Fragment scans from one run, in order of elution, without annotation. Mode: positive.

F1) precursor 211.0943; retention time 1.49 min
<peaks>
168.067|1.000
196.065|0.369
183.093|0.332
197.069|0.257
169.069|0.220
110.072|0.170
93.044|0.141
182.073|0.133
98.059|0.124
94.049|0.120
</peaks>

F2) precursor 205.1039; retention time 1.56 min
<peaks>
146.061|1.000
143.073|0.772
118.067|0.567
144.079|0.480
115.056|0.323
142.065|0.276
170.061|0.250
132.082|0.246
117.057|0.238
188.070|0.234
</peaks>

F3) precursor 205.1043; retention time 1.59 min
<peaks>
118.067|1.000
146.061|0.894
143.072|0.852
144.080|0.622
115.055|0.341
91.053|0.250
117.061|0.250
170.061|0.246
142.067|0.239
159.094|0.206
</peaks>

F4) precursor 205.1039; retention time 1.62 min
<peaks>
146.060|1.000
118.066|0.990
143.072|0.708
130.069|0.335
144.081|0.292
115.055|0.245
117.062|0.230
159.091|0.170
91.055|0.167
142.063|0.164
</peaks>

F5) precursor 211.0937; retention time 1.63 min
<peaks>
168.070|1.000
183.095|0.218
196.065|0.215
169.071|0.181
135.059|0.086
110.076|0.080
182.075|0.078
142.043|0.065
115.060|0.060
197.072|0.055
</peaks>

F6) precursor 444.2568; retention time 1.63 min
<peaks>
230.114|1.000
215.139|0.568
244.134|0.408
213.089|0.382
188.068|0.307
146.059|0.276
184.110|0.238
205.095|0.171
185.080|0.145
147.073|0.137
</peaks>

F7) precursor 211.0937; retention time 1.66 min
<peaks>
168.069|1.000
183.095|0.389
196.065|0.307
181.078|0.147
182.085|0.085
169.080|0.068
159.070|0.043
138.135|0.042
</peaks>

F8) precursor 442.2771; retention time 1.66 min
<peaks>
230.113|1.000
188.067|0.135
213.093|0.135
215.140|0.134
185.166|0.126
202.121|0.104
244.124|0.104
147.075|0.067
229.154|0.062
70.066|0.057
</peaks>

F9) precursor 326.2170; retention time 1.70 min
<peaks>
213.124|1.000
86.096|0.166
190.029|0.153
70.064|0.103
183.157|0.093
214.118|0.091
116.071|0.084
228.117|0.069
146.028|0.060
194.074|0.060
</peaks>

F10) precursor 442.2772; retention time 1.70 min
<peaks>
230.115|1.000
213.089|0.213
231.117|0.151
185.167|0.147
244.128|0.147
147.075|0.084
188.074|0.066
86.098|0.065
133.056|0.063
70.063|0.060
</peaks>

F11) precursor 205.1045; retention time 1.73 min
<peaks>
146.061|1.000
118.066|0.639
144.081|0.488
143.074|0.369
170.064|0.233
142.066|0.212
159.092|0.199
117.061|0.189
115.056|0.129
130.066|0.128
</peaks>

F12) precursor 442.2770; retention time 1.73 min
<peaks>
230.116|1.000
213.091|0.219
185.164|0.189
244.131|0.172
231.117|0.075
70.065|0.067
86.098|0.065
147.078|0.057
</peaks>

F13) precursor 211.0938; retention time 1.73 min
<peaks>
168.068|1.000
196.063|0.670
183.093|0.432
169.072|0.123
182.085|0.105
181.075|0.062
184.098|0.062
197.066|0.041
</peaks>

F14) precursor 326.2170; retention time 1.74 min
<peaks>
213.124|1.000
70.067|0.228
214.128|0.187
116.076|0.139
86.098|0.083
215.142|0.056
180.076|0.052
208.110|0.049
183.144|0.045
186.104|0.044
</peaks>

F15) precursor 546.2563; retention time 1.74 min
<peaks>
332.147|1.000
235.093|0.603
185.091|0.565
333.150|0.368
187.108|0.330
148.061|0.187
157.099|0.167
230.114|0.150
215.134|0.139
314.143|0.099
</peaks>

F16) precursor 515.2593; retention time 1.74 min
<peaks>
302.134|1.000
186.123|0.438
141.102|0.240
155.079|0.231
303.137|0.219
205.086|0.196
70.067|0.171
169.095|0.129
244.129|0.108
127.094|0.090
</peaks>

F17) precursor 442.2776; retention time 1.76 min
<peaks>
230.116|1.000
213.089|0.271
244.132|0.124
185.166|0.103
70.068|0.092
231.117|0.082
147.079|0.052
86.098|0.043
</peaks>

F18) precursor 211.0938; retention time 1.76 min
<peaks>
168.070|1.000
183.093|0.425
196.064|0.385
169.073|0.099
182.084|0.074
197.068|0.050
</peaks>

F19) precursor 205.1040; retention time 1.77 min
<peaks>
146.061|1.000
144.079|0.498
118.067|0.470
143.073|0.299
115.056|0.230
147.063|0.199
117.062|0.195
142.068|0.152
170.064|0.114
188.070|0.114
</peaks>

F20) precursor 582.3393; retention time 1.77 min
<peaks>
129.102|1.000
215.140|0.920
582.331|0.452
240.134|0.414
343.239|0.321
351.170|0.184
465.244|0.168
368.188|0.129
216.139|0.111
169.137|0.080
</peaks>

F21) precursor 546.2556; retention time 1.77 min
<peaks>
332.150|1.000
215.139|0.759
230.116|0.619
187.106|0.486
185.094|0.396
235.096|0.394
316.190|0.212
70.066|0.199
314.131|0.153
331.164|0.153
</peaks>

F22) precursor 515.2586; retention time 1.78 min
<peaks>
302.135|1.000
186.125|0.385
141.101|0.251
155.081|0.232
169.096|0.227
244.130|0.141
205.079|0.125
303.138|0.109
215.131|0.086
172.067|0.069
</peaks>

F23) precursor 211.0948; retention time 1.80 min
<peaks>
168.070|1.000
183.092|0.418
196.064|0.380
169.071|0.146
197.069|0.068
182.084|0.048
</peaks>

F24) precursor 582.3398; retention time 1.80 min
<peaks>
215.140|1.000
129.103|0.542
368.196|0.235
351.168|0.186
195.083|0.161
465.247|0.156
84.082|0.142
240.129|0.109
216.142|0.085
239.157|0.081
</peaks>

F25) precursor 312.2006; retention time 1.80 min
<peaks>
213.126|1.000
214.128|0.353
116.074|0.143
169.141|0.127
156.074|0.105
152.062|0.098
197.132|0.098
84.079|0.089
221.125|0.089
112.078|0.085
</peaks>

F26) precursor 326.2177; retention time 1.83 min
<peaks>
213.126|1.000
116.068|0.193
214.128|0.172
70.065|0.155
229.154|0.088
123.057|0.057
184.157|0.050
230.072|0.050
159.118|0.047
170.066|0.047
</peaks>

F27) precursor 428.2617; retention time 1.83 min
<peaks>
244.130|1.000
147.078|0.413
227.104|0.131
157.134|0.113
130.051|0.104
86.096|0.097
245.137|0.096
217.119|0.072
70.068|0.053
</peaks>

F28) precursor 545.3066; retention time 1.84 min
<peaks>
215.139|1.000
230.114|0.554
316.189|0.190
119.080|0.163
199.108|0.128
331.161|0.123
181.094|0.111
195.077|0.097
216.142|0.097
141.072|0.061
</peaks>

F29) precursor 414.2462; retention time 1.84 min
<peaks>
244.132|1.000
147.078|0.714
213.125|0.547
227.102|0.308
245.135|0.255
214.128|0.157
70.067|0.124
130.048|0.119
171.145|0.103
143.121|0.094
</peaks>

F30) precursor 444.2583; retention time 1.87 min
<peaks>
244.133|1.000
230.115|0.551
147.077|0.397
173.129|0.303
213.089|0.243
245.131|0.213
169.134|0.188
227.104|0.181
70.065|0.171
185.166|0.121
</peaks>

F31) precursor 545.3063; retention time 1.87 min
<peaks>
215.142|1.000
230.115|0.832
316.186|0.244
119.083|0.221
331.160|0.169
195.082|0.157
231.118|0.142
186.086|0.107
171.116|0.099
213.094|0.097
</peaks>

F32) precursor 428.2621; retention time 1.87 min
<peaks>
244.130|1.000
147.077|0.392
245.133|0.183
157.136|0.143
227.106|0.103
130.051|0.099
314.171|0.097
86.097|0.079
217.120|0.059
70.067|0.049
</peaks>

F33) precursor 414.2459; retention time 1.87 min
<peaks>
244.130|1.000
147.078|0.458
213.123|0.272
245.136|0.205
227.104|0.182
130.050|0.113
214.129|0.089
143.120|0.067
70.068|0.062
171.152|0.050
</peaks>

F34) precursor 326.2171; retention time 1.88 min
<peaks>
213.125|1.000
116.075|0.203
70.066|0.197
183.152|0.145
214.129|0.134
229.159|0.055
86.096|0.053
208.110|0.047
98.061|0.046
215.147|0.046
</peaks>

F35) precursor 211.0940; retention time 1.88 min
<peaks>
168.071|1.000
196.065|0.778
183.092|0.391
169.070|0.221
197.070|0.159
151.125|0.128
142.066|0.121
180.085|0.121
68.048|0.118
162.107|0.114
</peaks>

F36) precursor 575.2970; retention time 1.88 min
<peaks>
428.213|1.000
217.134|0.601
331.164|0.433
245.132|0.375
120.083|0.124
429.214|0.113
332.181|0.104
323.175|0.102
244.127|0.098
198.121|0.084
</peaks>

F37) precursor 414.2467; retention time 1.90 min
<peaks>
244.130|1.000
147.076|0.440
213.124|0.361
86.096|0.217
143.120|0.138
227.102|0.115
130.051|0.110
70.066|0.091
245.134|0.076
214.127|0.074
</peaks>

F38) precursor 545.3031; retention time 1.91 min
<peaks>
215.139|1.000
230.116|0.647
244.133|0.501
332.153|0.352
195.080|0.276
316.184|0.225
216.148|0.219
143.116|0.197
199.109|0.178
299.170|0.178
</peaks>

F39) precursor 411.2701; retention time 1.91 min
<peaks>
213.125|1.000
244.130|0.706
147.077|0.458
214.130|0.167
171.146|0.160
116.074|0.127
130.051|0.101
70.065|0.095
199.110|0.070
227.107|0.057
</peaks>

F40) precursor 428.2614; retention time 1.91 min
<peaks>
314.175|1.000
183.148|0.769
217.120|0.746
244.135|0.306
315.181|0.184
110.070|0.169
147.080|0.166
98.059|0.146
120.081|0.140
203.092|0.125
</peaks>

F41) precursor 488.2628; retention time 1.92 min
<peaks>
244.130|1.000
341.182|0.972
229.156|0.633
217.131|0.619
245.134|0.393
182.045|0.308
147.075|0.290
120.082|0.252
342.184|0.220
373.162|0.198
</peaks>

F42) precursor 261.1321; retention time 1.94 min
<peaks>
107.051|1.000
154.073|0.482
98.058|0.468
155.081|0.347
136.079|0.276
91.054|0.230
119.052|0.211
113.072|0.183
137.079|0.169
156.086|0.159
</peaks>

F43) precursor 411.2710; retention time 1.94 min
<peaks>
213.124|1.000
244.131|0.148
70.067|0.109
171.149|0.101
214.128|0.082
116.071|0.070
147.078|0.045
</peaks>

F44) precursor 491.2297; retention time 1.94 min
<peaks>
229.155|1.000
182.045|0.464
244.129|0.379
341.186|0.339
217.131|0.290
120.082|0.207
245.131|0.201
230.159|0.200
183.153|0.177
147.076|0.173
</peaks>

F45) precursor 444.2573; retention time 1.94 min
<peaks>
244.130|1.000
147.079|0.357
231.095|0.335
173.129|0.118
245.130|0.114
70.064|0.103
130.054|0.092
197.124|0.084
227.102|0.081
232.098|0.075
</peaks>

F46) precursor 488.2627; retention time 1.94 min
<peaks>
244.129|1.000
341.182|0.758
229.153|0.711
245.130|0.240
147.077|0.235
217.133|0.235
227.101|0.191
171.074|0.178
182.044|0.169
246.037|0.142
</peaks>

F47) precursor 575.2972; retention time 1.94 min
<peaks>
428.220|1.000
331.163|0.543
217.134|0.508
245.129|0.501
314.135|0.221
226.123|0.210
70.066|0.204
244.129|0.195
120.081|0.190
429.212|0.184
</peaks>

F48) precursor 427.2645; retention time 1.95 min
<peaks>
217.118|1.000
314.169|0.511
244.126|0.298
211.143|0.263
86.089|0.256
183.150|0.240
215.138|0.229
203.111|0.214
71.068|0.160
74.059|0.149
</peaks>

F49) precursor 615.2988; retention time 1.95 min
<peaks>
247.114|1.000
240.134|0.257
369.175|0.244
351.175|0.185
248.116|0.142
358.154|0.106
222.126|0.097
129.106|0.093
181.097|0.084
209.093|0.063
</peaks>

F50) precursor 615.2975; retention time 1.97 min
<peaks>
247.113|1.000
240.134|0.182
369.179|0.176
351.167|0.141
150.059|0.091
248.114|0.080
129.104|0.072
222.123|0.069
466.230|0.064
209.092|0.060
</peaks>

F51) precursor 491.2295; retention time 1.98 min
<peaks>
229.154|1.000
182.045|0.595
341.183|0.326
245.129|0.311
244.132|0.308
217.132|0.270
171.073|0.207
147.078|0.181
70.068|0.155
263.067|0.149
</peaks>

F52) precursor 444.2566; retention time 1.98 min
<peaks>
244.130|1.000
245.121|0.502
173.134|0.385
227.105|0.381
231.099|0.347
147.076|0.322
212.105|0.243
195.115|0.222
213.127|0.213
230.116|0.205
</peaks>

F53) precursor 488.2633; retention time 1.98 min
<peaks>
244.128|1.000
341.182|0.748
229.156|0.624
217.133|0.597
245.130|0.468
182.045|0.261
230.160|0.237
129.068|0.225
147.080|0.225
86.096|0.177
</peaks>

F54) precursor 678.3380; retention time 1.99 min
<peaks>
244.129|1.000
322.117|0.631
235.081|0.512
435.199|0.306
417.186|0.304
245.128|0.182
304.106|0.182
436.195|0.138
407.211|0.131
227.102|0.129
</peaks>

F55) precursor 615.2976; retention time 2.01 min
<peaks>
247.112|1.000
369.177|0.203
351.163|0.160
181.098|0.118
240.130|0.118
129.104|0.112
229.155|0.106
368.149|0.103
241.089|0.083
150.059|0.083
</peaks>

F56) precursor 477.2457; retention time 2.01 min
<peaks>
229.156|1.000
214.057|0.464
157.100|0.348
151.064|0.339
230.163|0.209
168.064|0.170
261.127|0.168
249.087|0.161
396.210|0.159
150.059|0.157
</peaks>

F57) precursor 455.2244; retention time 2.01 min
<peaks>
215.141|1.000
167.081|0.120
195.078|0.102
70.068|0.097
181.099|0.091
217.114|0.075
245.114|0.074
213.084|0.059
246.115|0.056
197.122|0.052
</peaks>

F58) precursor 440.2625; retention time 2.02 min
<peaks>
212.103|1.000
195.076|0.513
183.148|0.479
184.112|0.442
116.073|0.414
327.167|0.387
213.093|0.364
196.060|0.335
229.151|0.275
211.145|0.267
</peaks>

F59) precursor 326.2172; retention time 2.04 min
<peaks>
213.125|1.000
86.097|0.327
70.067|0.225
183.151|0.204
229.155|0.135
116.071|0.123
185.169|0.106
214.123|0.087
215.140|0.051
190.032|0.046
</peaks>

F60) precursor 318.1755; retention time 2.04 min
<peaks>
300.172|1.000
227.119|0.697
244.163|0.422
153.101|0.414
120.078|0.373
255.117|0.322
301.174|0.295
160.079|0.276
125.072|0.232
173.127|0.219
</peaks>

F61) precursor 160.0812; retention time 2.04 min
<peaks>
118.065|1.000
117.058|0.568
132.077|0.397
90.050|0.356
143.073|0.335
95.048|0.281
116.047|0.247
115.067|0.240
120.049|0.240
103.057|0.233
</peaks>

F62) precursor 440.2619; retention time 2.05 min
<peaks>
212.104|1.000
196.062|0.529
184.109|0.397
229.155|0.391
167.084|0.371
211.146|0.367
327.166|0.357
195.074|0.313
183.150|0.291
310.136|0.254
</peaks>

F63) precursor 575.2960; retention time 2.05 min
<peaks>
217.132|1.000
428.213|0.612
245.130|0.399
234.108|0.342
331.164|0.316
215.137|0.167
341.184|0.140
332.164|0.127
70.068|0.123
226.123|0.114
</peaks>

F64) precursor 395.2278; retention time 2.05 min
<peaks>
266.129|1.000
155.091|0.774
249.105|0.623
110.070|0.501
217.124|0.355
328.136|0.296
120.084|0.271
267.131|0.220
300.149|0.161
284.160|0.152
</peaks>

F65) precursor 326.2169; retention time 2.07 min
<peaks>
213.125|1.000
183.149|0.503
116.072|0.489
70.067|0.372
229.153|0.271
214.129|0.259
86.097|0.250
185.164|0.224
146.026|0.150
172.041|0.118
</peaks>

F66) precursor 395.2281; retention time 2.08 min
<peaks>
266.128|1.000
155.094|0.855
217.117|0.708
249.101|0.522
110.074|0.446
267.129|0.268
70.065|0.207
314.174|0.194
339.215|0.186
363.175|0.184
</peaks>

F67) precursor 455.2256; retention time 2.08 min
<peaks>
215.140|1.000
245.113|0.420
181.096|0.339
216.148|0.278
211.137|0.252
70.066|0.226
292.131|0.142
169.134|0.139
287.177|0.139
209.120|0.128
</peaks>

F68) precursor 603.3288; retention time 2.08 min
<peaks>
244.130|1.000
197.130|0.159
407.195|0.120
245.132|0.096
169.134|0.094
147.077|0.078
261.123|0.073
360.188|0.072
227.101|0.063
233.128|0.050
</peaks>

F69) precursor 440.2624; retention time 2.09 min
<peaks>
229.152|1.000
211.146|0.877
212.106|0.400
326.209|0.351
183.148|0.314
184.106|0.300
167.076|0.294
199.115|0.231
181.099|0.194
116.074|0.169
</peaks>

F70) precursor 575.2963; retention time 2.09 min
<peaks>
217.132|1.000
428.212|0.883
245.125|0.522
331.162|0.418
215.140|0.255
229.157|0.255
230.111|0.227
429.209|0.210
120.081|0.202
70.066|0.191
</peaks>

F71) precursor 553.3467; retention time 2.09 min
<peaks>
244.131|1.000
211.145|0.230
183.151|0.138
147.076|0.112
245.131|0.090
227.108|0.070
212.108|0.057
169.137|0.054
213.117|0.045
</peaks>

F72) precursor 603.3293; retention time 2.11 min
<peaks>
244.131|1.000
147.078|0.143
197.129|0.133
245.133|0.094
169.135|0.092
407.192|0.089
261.125|0.072
233.129|0.062
504.243|0.057
360.191|0.051
</peaks>

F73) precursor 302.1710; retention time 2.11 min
<peaks>
136.077|1.000
169.132|0.608
233.127|0.605
197.128|0.518
147.080|0.427
244.133|0.389
70.064|0.351
227.104|0.319
130.052|0.310
170.141|0.251
</peaks>

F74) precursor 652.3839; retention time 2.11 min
<peaks>
314.175|1.000
217.120|0.285
339.203|0.230
208.108|0.188
315.176|0.156
322.178|0.123
634.359|0.110
321.196|0.084
276.171|0.079
181.099|0.076
</peaks>

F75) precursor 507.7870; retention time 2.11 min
<peaks>
217.118|1.000
314.173|0.530
266.127|0.479
363.178|0.395
345.168|0.362
474.213|0.311
491.233|0.242
110.074|0.201
328.186|0.176
155.094|0.171
</peaks>

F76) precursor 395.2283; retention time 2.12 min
<peaks>
266.127|1.000
110.072|0.427
155.094|0.408
249.103|0.336
217.124|0.280
221.109|0.224
86.096|0.183
207.125|0.169
363.179|0.139
248.114|0.108
</peaks>

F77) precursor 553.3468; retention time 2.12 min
<peaks>
244.131|1.000
211.146|0.212
183.155|0.187
147.079|0.117
229.159|0.088
245.132|0.078
212.108|0.078
310.218|0.058
327.174|0.051
407.264|0.044
</peaks>

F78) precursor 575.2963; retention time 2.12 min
<peaks>
428.213|1.000
217.129|0.744
245.130|0.629
331.164|0.491
218.141|0.419
226.124|0.343
120.083|0.316
244.127|0.263
234.110|0.242
429.226|0.210
</peaks>

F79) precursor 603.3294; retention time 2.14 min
<peaks>
244.130|1.000
197.128|0.147
245.134|0.123
147.077|0.114
169.134|0.093
407.193|0.077
233.129|0.061
360.190|0.059
261.124|0.059
504.245|0.045
</peaks>

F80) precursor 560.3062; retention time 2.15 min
<peaks>
217.120|1.000
231.098|0.608
203.103|0.537
218.123|0.099
232.101|0.079
330.205|0.062
245.111|0.061
140.069|0.059
185.089|0.047
211.143|0.046
</peaks>

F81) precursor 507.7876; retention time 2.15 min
<peaks>
217.118|1.000
314.172|0.838
266.126|0.493
474.212|0.422
110.072|0.325
363.181|0.303
345.165|0.250
237.114|0.217
246.125|0.205
218.119|0.203
</peaks>

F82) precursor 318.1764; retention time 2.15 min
<peaks>
300.174|1.000
227.120|0.673
244.167|0.440
255.113|0.358
70.066|0.250
102.089|0.241
181.095|0.236
84.085|0.213
199.115|0.213
120.086|0.186
</peaks>

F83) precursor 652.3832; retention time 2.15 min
<peaks>
314.171|1.000
217.119|0.429
339.205|0.205
315.176|0.191
208.109|0.157
226.118|0.151
322.180|0.142
181.096|0.119
211.143|0.107
634.353|0.096
</peaks>

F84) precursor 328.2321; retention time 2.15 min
<peaks>
229.155|1.000
183.147|0.363
213.122|0.286
116.072|0.154
215.140|0.143
208.107|0.123
276.177|0.118
70.065|0.115
321.191|0.115
230.157|0.113
</peaks>

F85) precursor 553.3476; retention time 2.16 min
<peaks>
244.129|1.000
212.106|0.197
211.147|0.196
147.078|0.176
183.150|0.159
201.123|0.077
327.168|0.068
245.130|0.065
167.080|0.048
196.061|0.048
</peaks>

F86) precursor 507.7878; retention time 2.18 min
<peaks>
217.119|1.000
314.174|0.567
213.123|0.542
363.184|0.427
266.126|0.418
345.170|0.302
237.119|0.272
235.121|0.235
474.208|0.227
181.099|0.188
</peaks>

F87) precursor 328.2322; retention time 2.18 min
<peaks>
229.156|1.000
215.142|0.522
70.066|0.244
183.154|0.166
216.141|0.143
230.161|0.116
152.114|0.073
116.070|0.056
209.087|0.054
71.067|0.052
</peaks>

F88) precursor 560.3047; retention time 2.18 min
<peaks>
217.119|1.000
245.113|0.734
203.103|0.594
231.100|0.510
263.138|0.218
169.098|0.185
330.200|0.150
199.106|0.146
360.189|0.145
246.117|0.143
</peaks>

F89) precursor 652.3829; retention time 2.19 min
<peaks>
314.171|1.000
217.119|0.359
208.106|0.209
315.172|0.191
339.204|0.186
322.177|0.153
634.353|0.147
244.132|0.099
296.159|0.090
276.180|0.079
</peaks>

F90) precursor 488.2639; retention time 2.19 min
<peaks>
245.122|1.000
341.180|0.880
217.133|0.735
244.133|0.663
120.079|0.262
233.132|0.220
218.140|0.195
229.144|0.193
136.077|0.182
213.123|0.167
</peaks>

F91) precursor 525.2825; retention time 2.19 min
<peaks>
244.132|1.000
147.080|0.130
227.102|0.107
245.131|0.102
</peaks>

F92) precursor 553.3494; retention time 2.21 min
<peaks>
244.132|1.000
211.146|0.238
147.078|0.149
183.150|0.127
245.133|0.078
227.104|0.046
</peaks>

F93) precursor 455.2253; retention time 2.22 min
<peaks>
209.095|1.000
181.099|0.856
183.115|0.522
229.117|0.497
230.119|0.219
211.142|0.200
184.113|0.175
201.126|0.166
245.137|0.162
338.142|0.162
</peaks>

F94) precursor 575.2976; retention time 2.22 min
<peaks>
428.213|1.000
217.132|0.524
245.130|0.395
331.158|0.353
120.085|0.323
226.121|0.298
244.132|0.221
350.210|0.122
429.219|0.120
70.066|0.118
</peaks>

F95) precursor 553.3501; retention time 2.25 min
<peaks>
244.132|1.000
211.147|0.210
147.079|0.144
183.151|0.110
245.134|0.097
227.105|0.041
</peaks>

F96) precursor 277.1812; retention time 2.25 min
<peaks>
183.152|1.000
211.145|0.926
70.067|0.750
169.133|0.599
227.103|0.495
244.130|0.475
84.045|0.425
86.097|0.418
147.079|0.376
130.051|0.250
</peaks>

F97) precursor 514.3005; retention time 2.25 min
<peaks>
415.219|1.000
284.126|0.949
155.083|0.385
243.137|0.319
197.129|0.235
416.221|0.235
302.138|0.219
397.205|0.186
169.137|0.182
256.134|0.172
</peaks>

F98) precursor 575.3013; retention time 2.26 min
<peaks>
428.216|1.000
217.132|0.948
331.165|0.736
245.128|0.503
575.307|0.328
120.085|0.285
226.120|0.189
234.109|0.171
314.138|0.165
216.098|0.164
</peaks>

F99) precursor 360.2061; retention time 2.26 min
<peaks>
229.157|1.000
230.157|0.343
183.151|0.174
217.132|0.163
263.143|0.108
104.054|0.080
120.084|0.078
70.066|0.076
218.137|0.074
121.085|0.069
</peaks>

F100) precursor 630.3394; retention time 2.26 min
<peaks>
244.131|1.000
147.078|0.187
245.131|0.186
630.331|0.130
240.133|0.118
284.118|0.098
228.125|0.084
129.101|0.083
391.200|0.082
370.190|0.072
</peaks>

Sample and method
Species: Pseudomonas aeruginosa
Instrument: microTOF LC
Strain: PA14
Genotype: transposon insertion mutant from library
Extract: ethyl acetate/methanol
Study: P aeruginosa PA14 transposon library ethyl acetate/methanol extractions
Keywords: proteomics
Repository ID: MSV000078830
